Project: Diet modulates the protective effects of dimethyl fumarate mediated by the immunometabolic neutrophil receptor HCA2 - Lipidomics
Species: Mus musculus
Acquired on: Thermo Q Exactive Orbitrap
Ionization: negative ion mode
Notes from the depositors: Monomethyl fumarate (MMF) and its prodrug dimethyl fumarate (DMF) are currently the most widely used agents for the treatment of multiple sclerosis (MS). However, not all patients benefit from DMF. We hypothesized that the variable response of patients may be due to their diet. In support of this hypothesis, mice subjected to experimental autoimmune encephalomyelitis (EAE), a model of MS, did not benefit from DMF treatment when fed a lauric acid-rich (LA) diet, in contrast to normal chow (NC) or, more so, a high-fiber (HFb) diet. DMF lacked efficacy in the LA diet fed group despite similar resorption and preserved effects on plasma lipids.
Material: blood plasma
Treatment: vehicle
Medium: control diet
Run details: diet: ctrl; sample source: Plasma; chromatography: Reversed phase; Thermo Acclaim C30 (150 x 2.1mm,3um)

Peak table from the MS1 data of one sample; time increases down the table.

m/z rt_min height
676.305 2.95 4.3e5
293.175 2.95 2.4e5
1856.127 3.37 6.4e5
1900.150 3.37 5.7e5
1724.050 3.42 6.2e5
1680.023 3.47 6.8e5
524.334 3.47 4.1e5
378.240 3.47 3.5e5
1635.995 3.52 7.3e5
1591.969 3.52 6.5e5
1547.943 3.52 5.4e5
1907.105 3.52 4.2e5
1950.127 3.52 4.2e5
2038.181 3.52 3.4e5
1818.050 3.57 4.9e5
1729.998 3.57 4.6e5
1862.074 3.57 4.6e5
1503.918 3.57 4.3e5
1774.025 3.57 4.1e5
504.308 3.57 2.9e5
1460.896 3.57 2.4e5
1842.012 3.57 2.1e5
627.482 3.57 1.6e5
405.188 3.62 4.3e5
622.332 3.62 3.9e5
1685.976 3.62 3.3e5
1641.951 3.62 2.8e5
344.997 3.62 2.3e5
602.161 3.66 7.7e5
1229.327 3.66 4.4e5
494.287 3.66 2.7e5
315.041 3.66 2.6e5
269.248 3.66 2.2e5
690.320 3.66 2.0e5
552.366 3.71 7.0e5
674.218 3.71 2.1e5
557.107 3.75 6.8e5
485.068 3.75 6.6e5
580.361 3.75 5.8e5
1353.834 3.75 4.9e5
682.149 3.75 4.0e5
520.340 3.75 3.8e5
466.293 3.75 2.9e5
591.332 3.79 3.9e5
535.399 3.83 4.7e5
694.430 3.83 2.3e5
325.184 3.83 2.1e5
626.320 3.87 1.9e5
1137.524 3.87 1.8e5
1135.749 3.99 6.5e5
1296.689 3.99 5.5e5
558.332 4.03 7.6e5
361.162 4.03 4.0e5
1072.661 4.09 5.4e5
705.340 4.09 4.2e5
548.296 4.13 7.4e5
537.415 4.13 5.7e5
506.324 4.13 5.3e5
772.323 4.16 6.6e5
840.311 4.16 3.5e5
279.232 4.16 1.8e5
347.220 4.16 1.7e5
349.241 4.16 1.4e5
908.298 4.20 2.1e5
1044.274 4.20 1.1e5
825.107 4.22 5.5e5
620.393 4.22 8.6e4
990.303 4.22 6.6e4
560.373 4.22 5.6e4
953.328 4.22 5.2e4
602.162 4.22 4.2e4
607.458 4.22 4.1e4
398.233 4.24 2.3e5
987.583 4.24 1.0e5
983.565 4.24 7.9e4
441.202 4.24 7.7e4
416.353 4.24 6.6e4
552.331 4.24 3.0e4
396.217 4.27 4.3e5
619.457 4.27 1.7e5
589.446 4.27 1.7e5
395.243 4.27 1.4e5
875.529 4.27 1.3e5
655.159 4.27 1.0e5
993.595 4.27 7.9e4
945.574 4.27 7.0e4
313.078 4.27 6.6e4
985.566 4.27 4.2e4
1010.585 4.27 3.6e4
481.331 4.27 3.3e4
414.337 4.27 3.3e4
611.429 4.27 2.8e4
605.238 4.30 4.4e5
859.536 4.30 4.4e5
494.327 4.30 3.4e5
627.220 4.30 2.1e5
649.201 4.30 1.5e5
492.346 4.30 9.5e4
673.226 4.30 8.6e4
552.367 4.30 6.6e4
